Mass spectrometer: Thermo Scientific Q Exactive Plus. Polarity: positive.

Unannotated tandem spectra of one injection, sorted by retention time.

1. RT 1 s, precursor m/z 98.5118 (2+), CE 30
{"mz": [55.0547,56.9428,57.0339,57.9354,59.7951,70.0654,71.0495,72.9375,79.0544,81.0700,87.0039,88.0042,90.9478,97.0093,113.9636,115.9638,116.9656,118.9895,131.9740,132.0275,182.0717,195.6387], "h": [13.15,13.46,7.14,18.52,4.30,11.05,16.61,28.65,28.00,100.00,27.99,4.64,14.67,5.78,20.17,5.81,6.09,3.98,12.57,4.43,4.26,4.31]}

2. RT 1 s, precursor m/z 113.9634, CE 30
{"mz": [51.3403,54.3892,59.1027,98.0175], "h": [96.19,100.00,97.22,94.92]}

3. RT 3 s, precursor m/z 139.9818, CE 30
{"mz": [52.1970,70.3848,72.1836,88.9990,116.9658,139.9818], "h": [12.99,12.12,15.27,12.19,100.00,81.01]}

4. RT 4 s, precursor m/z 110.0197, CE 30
{"mz": [51.9626,69.1570,69.8763,73.8146,97.4247], "h": [61.13,84.91,56.30,58.01,100.00]}

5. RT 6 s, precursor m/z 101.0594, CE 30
{"mz": [52.1681,80.4714,84.4479,89.8201,92.5576], "h": [83.64,100.00,98.68,87.26,97.31]}

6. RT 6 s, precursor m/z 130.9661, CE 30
{"mz": [84.3416,95.9569,98.5859,101.7835], "h": [93.26,100.00,82.86,87.65]}

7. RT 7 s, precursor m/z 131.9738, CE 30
{"mz": [72.9375,78.5971,88.7639], "h": [100.00,56.35,64.75]}

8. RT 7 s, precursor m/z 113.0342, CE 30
{"mz": [51.0279,52.6137,54.5218,70.6469,72.2413,75.6321,75.6363,82.5901], "h": [66.46,73.05,66.41,100.00,66.11,67.24,80.27,65.82]}

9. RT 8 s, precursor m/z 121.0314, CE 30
{"mz": [66.0665,78.2848,112.8870], "h": [84.86,85.60,100.00]}

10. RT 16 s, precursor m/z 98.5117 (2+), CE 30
{"mz": [53.0390,55.0548,55.9350,56.9426,57.0339,57.9353,70.0654,71.0497,72.9375,79.0546,81.0701,84.6841,87.0040,88.0041,90.9475,113.9636,126.5148,131.9743,172.4279,183.3655], "h": [6.85,11.78,10.15,14.27,6.34,21.79,18.47,11.11,48.11,35.58,100.00,5.68,31.68,6.22,8.80,22.85,6.31,13.51,5.28,5.07]}

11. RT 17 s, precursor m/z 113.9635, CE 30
{"mz": [65.6779,69.8763,97.4246], "h": [62.45,75.44,100.00]}

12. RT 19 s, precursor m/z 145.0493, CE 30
{"mz": [71.0495,81.0339,86.0965,99.0439], "h": [42.09,9.76,23.52,100.00]}

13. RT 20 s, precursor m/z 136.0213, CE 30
{"mz": [69.6690,94.3114,97.4257,99.3399,102.3130,114.9405,136.0211], "h": [74.90,35.52,43.29,38.96,32.98,36.84,100.00]}

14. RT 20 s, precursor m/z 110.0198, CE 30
{"mz": [52.8926,64.9401,69.8212,89.1548], "h": [60.25,71.68,100.00,63.53]}

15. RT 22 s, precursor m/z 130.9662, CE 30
{"mz": [53.0248,68.7219,71.7261,83.0245,97.4234], "h": [29.20,100.00,29.47,32.06,51.76]}

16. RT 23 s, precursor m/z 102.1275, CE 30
{"mz": [60.4308,61.3394,84.5098], "h": [87.60,100.00,98.83]}

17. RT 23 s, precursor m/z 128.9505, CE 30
{"mz": [57.2206,57.4268,70.6480,75.2916,80.0756,122.3208], "h": [78.12,72.71,100.00,92.43,83.98,78.37]}

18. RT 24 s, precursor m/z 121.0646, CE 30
{"mz": [59.9690,60.4759,66.4338,66.5069,66.8408,67.1832,73.4091,74.0124,86.7833,114.1262], "h": [95.07,76.46,95.17,91.89,81.84,86.52,100.00,87.70,85.94,89.75]}

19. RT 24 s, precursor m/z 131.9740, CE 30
{"mz": [52.0137,55.9005,86.0967,113.9635], "h": [81.84,86.96,85.45,100.00]}

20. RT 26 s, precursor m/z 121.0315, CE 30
{"mz": [51.0567,57.0986,79.8182,88.0229,97.4233], "h": [69.29,80.32,71.92,98.44,100.00]}

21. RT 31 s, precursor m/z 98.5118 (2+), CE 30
{"mz": [51.3975,53.0392,55.0548,55.9349,56.9429,57.0340,57.9353,70.0658,71.0494,72.9375,79.0544,81.0701,87.0040,88.0043,90.9476,98.5116,101.5865,113.9636,116.9725,116.9944,131.9741,173.8157], "h": [3.27,5.55,13.02,3.93,7.86,5.43,10.55,9.99,5.43,27.14,29.55,100.00,22.14,10.02,7.91,4.36,3.67,18.88,3.71,3.76,12.91,4.15]}

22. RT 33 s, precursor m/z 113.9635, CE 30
{"mz": [50.4447,55.4191,60.3527,64.1987,64.8393,65.4077,68.2209,69.2625,79.8941,84.6081,97.4225], "h": [19.84,17.77,19.65,17.87,18.38,19.12,100.00,19.52,18.70,19.03,64.84]}

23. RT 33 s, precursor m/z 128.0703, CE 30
{"mz": [72.7500,79.6860,109.7204,113.0261], "h": [76.61,80.47,100.00,80.62]}

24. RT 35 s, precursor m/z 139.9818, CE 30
{"mz": [56.5927,62.2273,65.6872,70.4998,80.9449,116.9657,127.2274,139.9826], "h": [15.66,19.14,16.99,23.18,21.95,100.00,15.64,86.18]}

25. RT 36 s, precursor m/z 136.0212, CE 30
{"mz": [62.5603,78.4974,102.9609,119.5021,123.7995,136.0215], "h": [36.43,27.66,28.15,30.71,35.82,100.00]}

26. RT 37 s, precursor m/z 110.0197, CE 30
{"mz": [56.8863,57.8584,65.3154,69.4906,87.3072,97.4274,106.0880], "h": [55.08,62.40,64.06,100.00,56.88,65.04,72.56]}

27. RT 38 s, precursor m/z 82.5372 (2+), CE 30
{"mz": [62.0243,71.0295,71.5301,72.0283,80.0346,80.5352,82.5373,91.5423,100.0242,118.0348], "h": [5.46,100.00,13.40,5.93,24.44,3.45,21.33,3.07,18.71,7.09]}

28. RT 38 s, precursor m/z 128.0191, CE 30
{"mz": [65.9855,66.4210,70.3039,97.5332,105.0036,105.4952,107.7988], "h": [58.74,64.75,100.00,60.89,67.29,58.69,65.19]}

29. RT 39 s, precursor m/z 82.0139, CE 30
{"mz": [56.9654,62.0243,71.0295,80.0346,82.0140], "h": [39.75,6.42,100.00,19.17,3.51]}

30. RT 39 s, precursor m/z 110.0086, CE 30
{"mz": [63.4053,82.7006], "h": [100.00,96.88]}

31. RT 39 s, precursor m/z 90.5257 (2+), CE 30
{"mz": [56.9654,57.9353,58.5052,60.0450,65.0391,67.5104,76.5155,79.0181,80.0346,85.5206,88.0042,88.0231,97.0096,97.0283,99.5120,100.0242,113.9633,115.9639,116.9720,117.9594,118.0345,133.9746], "h": [100.00,4.27,4.06,17.82,3.05,19.91,68.21,7.84,3.23,28.59,14.54,18.99,13.42,5.35,4.30,13.49,5.76,27.98,9.85,5.46,7.83,11.09]}

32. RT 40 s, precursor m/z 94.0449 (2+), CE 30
{"mz": [68.0499,71.0295,71.5300,72.0282,80.0346,80.9316,81.9960,82.5372,83.0381,91.0010,91.9995,100.0241,102.5090,103.5075,121.9579,123.9543,130.9580,132.9549,139.9680,148.9688,150.9656,171.9847], "h": [8.96,100.00,11.39,6.20,30.10,3.45,3.85,24.05,4.14,25.98,15.75,9.35,5.03,3.64,12.74,5.97,10.92,4.90,3.49,23.21,14.11,3.86]}

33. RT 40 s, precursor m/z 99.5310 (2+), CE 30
{"mz": [55.0549,56.0501,56.9652,57.0339,57.0704,57.9353,58.0292,58.0656,72.0449,72.0811,79.0545,81.0700,82.0653,83.0857,84.0445,84.0812,88.0041,97.0098,115.9639,116.9720,118.0347,133.9747], "h": [56.15,100.00,10.16,8.16,6.24,17.13,6.36,5.91,14.42,43.69,17.79,85.24,30.35,70.09,33.47,5.94,14.50,23.36,12.00,7.84,16.03,5.13]}

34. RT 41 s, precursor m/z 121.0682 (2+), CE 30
{"mz": [58.7182,71.0772,74.8727], "h": [97.07,100.00,96.24]}

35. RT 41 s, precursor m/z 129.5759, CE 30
{"mz": [51.5517,55.5739,69.1397,72.7102,83.6728,84.0810,97.4222,104.7802], "h": [21.68,22.02,65.19,23.39,27.98,100.00,43.46,28.17]}

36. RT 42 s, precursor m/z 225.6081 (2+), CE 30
{"mz": [84.0809,95.0602,96.0679,109.0760,110.0712,124.0866,152.0816,156.0767,164.0816,167.0870,167.5890,170.0923,173.0866,190.0894,194.0923,202.6051,210.0869,224.1028,225.6085,241.1294,253.1293,333.1659], "h": [27.73,13.05,7.18,17.87,95.31,7.52,6.57,18.51,14.15,100.00,17.36,12.30,9.69,23.22,9.28,13.71,7.97,7.72,7.77,24.94,21.69,6.92]}

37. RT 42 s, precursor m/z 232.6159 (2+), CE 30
{"mz": [70.0656,72.0813,84.0809,96.0681,109.0760,110.0712,124.0868,126.1022,153.0655,166.5895,170.0921,173.0917,174.1272,180.1127,197.0973,202.1077,209.1400,210.6212,224.1027,232.6162,241.1300,253.1290], "h": [29.10,15.41,37.52,66.75,75.20,19.89,17.74,20.79,17.65,33.54,25.44,14.98,27.95,18.30,31.47,41.48,15.11,19.86,47.78,100.00,15.41,17.59]}

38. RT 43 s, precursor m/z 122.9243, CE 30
{"mz": [62.8152,68.6486,68.6518,74.1225,74.5463,97.4199,97.4252], "h": [34.18,32.93,100.00,35.25,28.32,47.95,61.38]}

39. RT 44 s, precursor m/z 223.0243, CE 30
{"mz": [69.8949,84.0808,93.0698,110.0718,121.0641,139.9145,149.0233,151.9553,165.0549,188.0372,193.8681,223.0246], "h": [0.58,1.25,2.31,0.66,0.67,2.04,1.10,0.62,1.82,1.85,0.61,100.00]}

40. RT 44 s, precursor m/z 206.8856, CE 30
{"mz": [122.9244], "h": [100.00]}

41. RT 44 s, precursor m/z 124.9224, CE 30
{"mz": [55.0289,68.0404,81.0541,103.0246], "h": [18.20,100.00,18.58,19.79]}

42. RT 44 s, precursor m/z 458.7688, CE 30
{"mz": [122.9243,206.8857,290.8470], "h": [100.00,62.55,21.83]}

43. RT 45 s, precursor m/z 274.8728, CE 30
{"mz": [122.9244,190.9119], "h": [100.00,5.27]}

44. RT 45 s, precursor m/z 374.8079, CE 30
{"mz": [122.9243,206.8858,290.8471], "h": [100.00,58.06,7.64]}

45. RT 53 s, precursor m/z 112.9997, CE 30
{"mz": [61.9885,68.2885,71.2981], "h": [83.30,89.11,100.00]}

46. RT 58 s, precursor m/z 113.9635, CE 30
{"mz": [51.6878,55.8596,65.3241,69.6857,70.9507,71.5887,82.4676,87.5120], "h": [51.51,58.98,63.53,100.00,68.21,62.40,61.13,56.88]}

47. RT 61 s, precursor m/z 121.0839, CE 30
{"mz": [59.6496,65.8666,86.1668,90.7823,97.4244], "h": [80.13,71.00,73.63,73.49,100.00]}

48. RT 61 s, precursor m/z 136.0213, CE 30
{"mz": [61.9765,92.0953,130.0870,136.0218], "h": [88.72,78.71,80.32,100.00]}

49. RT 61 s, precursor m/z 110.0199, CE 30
{"mz": [70.9267,107.6343], "h": [100.00,98.14]}

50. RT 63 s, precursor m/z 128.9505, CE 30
{"mz": [51.3777,56.0003,56.5545,63.5672,70.4385,70.4421,97.4206], "h": [87.94,84.42,93.99,86.82,90.04,98.19,100.00]}

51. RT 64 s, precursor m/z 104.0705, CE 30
{"mz": [69.0195], "h": [100.00]}

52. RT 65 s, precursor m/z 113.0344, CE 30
{"mz": [59.2432,64.9604], "h": [100.00,83.25]}

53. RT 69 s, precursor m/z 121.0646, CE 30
{"mz": [55.4190,70.2172,84.0797,97.4210,98.1086], "h": [73.19,100.00,72.12,79.15,84.13]}

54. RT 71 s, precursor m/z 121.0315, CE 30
{"mz": [55.9830,60.5907], "h": [100.00,96.04]}

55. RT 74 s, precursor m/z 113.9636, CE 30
{"mz": [50.5250,51.9284,60.8780,67.9194,68.9588,82.5836,92.1534,97.4227], "h": [41.70,40.80,42.82,56.74,100.00,50.34,42.36,96.83]}

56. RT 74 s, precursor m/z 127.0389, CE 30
{"mz": [51.9522,68.2903,80.2850,87.3590,97.4254,119.8475], "h": [21.88,100.00,18.01,18.40,51.51,19.40]}

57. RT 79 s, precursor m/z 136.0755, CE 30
{"mz": [91.0543,119.0493,136.0761], "h": [100.00,41.02,58.15]}

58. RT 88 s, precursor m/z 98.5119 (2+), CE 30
{"mz": [53.0391,55.0548,56.9428,57.9353,60.2627,68.6319,68.6354,69.0339,70.0655,71.0497,72.9376,79.0544,81.0700,87.0039,90.9478,113.9635,115.9638,116.9948,131.9736,139.7335,140.0105,163.4300], "h": [9.06,14.44,12.77,16.75,5.48,15.01,11.47,20.77,34.69,12.25,22.98,27.60,100.00,19.83,9.79,23.23,7.98,15.40,10.58,5.75,7.82,6.82]}

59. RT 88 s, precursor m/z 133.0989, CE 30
{"mz": [70.0739,86.0965,87.0998,97.4240], "h": [10.62,24.84,100.00,4.98]}

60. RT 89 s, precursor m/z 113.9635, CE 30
{"mz": [51.3541,68.2215,97.4119,97.4203,97.4260,104.8934], "h": [18.86,100.00,27.05,24.79,38.82,21.08]}
